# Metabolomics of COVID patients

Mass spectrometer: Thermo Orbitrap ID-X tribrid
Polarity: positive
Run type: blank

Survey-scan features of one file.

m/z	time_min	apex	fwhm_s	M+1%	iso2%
135.9456	0.03	8.4e6	6	-	-
118.9429	0.08	3.9e6	2	-	-
84.9600	0.12	1.2e7	2	-	-
118.9429	0.12	4.3e6	4	-	-
135.9456	0.15	9.0e6	6	-	-
84.9600	0.18	1.2e7	2	-	-
149.0235	0.21	5.3e6	7	-	-
84.9600	0.21	1.2e7	3	-	-
145.9299	0.21	3.5e6	13	-	-
135.9456	0.23	8.9e6	8	-	-
84.9600	0.24	1.1e7	2	-	-
84.9600	0.26	1.1e7	2	-	-
118.9429	0.27	4.8e6	6	-	-
84.9600	0.28	1.2e7	2	-	-
84.9600	0.29	1.2e7	2	-	-
118.9429	0.29	4.2e6	2	-	-
119.0857	0.30	5.4e6	17	-	-
84.9600	0.31	1.2e7	4	-	-
84.9600	0.38	1.2e7	2	-	-
135.9455	0.38	9.0e6	6	-	-
118.9429	0.40	3.6e6	2	-	-
84.9600	0.43	1.2e7	8	-	-
149.0235	0.44	5.3e6	12	-	-
118.9428	0.46	5.2e6	11	-	-
84.9600	0.52	1.2e7	2	-	-
84.9600	0.53	1.2e7	4	-	-
135.9456	0.57	9.2e6	7	-	-
163.9405	0.57	7.0e6	36	-	-
118.9429	0.59	3.9e6	2	-	-
84.9600	0.60	1.1e7	2	-	-
171.1494	0.60	4.9e6	7	-	-
119.0857	0.60	4.3e6	7	-	-
149.0235	0.61	5.2e6	27	-	-
84.9600	0.63	1.2e7	2	-	-
84.9600	0.63	1.1e7	2	-	-
84.9600	0.66	1.2e7	9	-	-
135.9456	0.66	9.0e6	4	-	-
119.0858	0.66	4.3e6	2	-	-
119.0858	0.69	4.3e6	9	-	-
86.9930	0.71	1.2e7	1	3	3
105.0035	0.71	3.6e6	1	2	-
121.9411	0.72	1.5e7	1	-	-
114.9879	0.72	3.5e6	1	17	-
68.9824	0.72	5.4e6	3	1	15
86.9930	0.73	2.7e7	1	1	15
105.0036	0.73	7.7e6	2	1	15
132.9984	0.73	4.6e6	4	2	10
121.9411	0.74	2.2e7	3	0	1
120.9433	0.74	1.1e7	3	1	41
68.9824	0.74	5.6e6	2	1	14
114.9879	0.74	5.5e6	2	2	12
77.9513	0.74	4.9e6	3	-	-
149.9359	0.74	4.5e6	4	2	-
76.9535	0.74	4.4e6	4	-	-
86.9930	0.74	2.6e7	2	1	15
120.9433	0.76	1.1e7	4	1	-
301.1415	0.78	3.9e6	6	16	-
118.9429	0.80	3.7e6	4	-	-
213.9230	0.85	3.6e6	5	1	3
84.9600	0.88	1.2e7	7	-	-
171.1494	0.88	4.9e6	71	-	-
135.9456	0.89	8.3e6	2	-	-
118.9428	0.90	5.0e6	4	-	-
119.0857	0.90	4.0e6	2	-	-
84.9600	0.93	1.2e7	3	-	-
149.0234	0.93	5.0e6	29	-	-
118.9428	0.95	4.7e6	8	-	-
84.9600	0.99	1.1e7	2	-	-
84.9600	1.00	1.1e7	2	-	-
84.9600	1.07	1.2e7	5	-	-
135.9456	1.07	9.1e6	2	-	-
163.9405	1.07	6.9e6	66	-	-
145.9299	1.07	3.8e6	37	-	-
84.9600	1.08	1.1e7	2	-	-
135.9457	1.11	7.8e6	2	-	-
84.9600	1.12	1.2e7	3	-	-
84.9600	1.16	1.1e7	2	-	-
84.9600	1.17	1.2e7	6	-	-
84.9600	1.24	1.1e7	2	-	-
135.9456	1.25	8.1e6	2	-	-
135.9456	1.27	9.0e6	7	-	-
84.9600	1.28	1.1e7	2	-	-
118.9429	1.29	4.1e6	3	-	-
119.0857	1.29	3.6e6	5	-	-
84.9600	1.32	1.2e7	3	-	-
119.0857	1.36	3.7e6	7	-	-
84.9600	1.36	1.2e7	6	-	-
135.9456	1.36	8.8e6	4	-	-
118.9429	1.38	4.1e6	2	-	-
84.9600	1.43	1.2e7	5	-	-
84.9599	1.45	1.2e7	2	-	-
119.0857	1.45	3.7e6	7	-	-
149.0235	1.49	4.7e6	18	-	-
84.9600	1.53	1.2e7	5	-	-
118.9429	1.55	4.4e6	3	-	-
119.0857	1.60	3.6e6	8	-	-
118.9428	1.61	4.4e6	8	-	-
84.9600	1.68	1.1e7	2	-	-
84.9600	1.70	1.2e7	3	-	-
135.9456	1.70	8.9e6	10	-	-
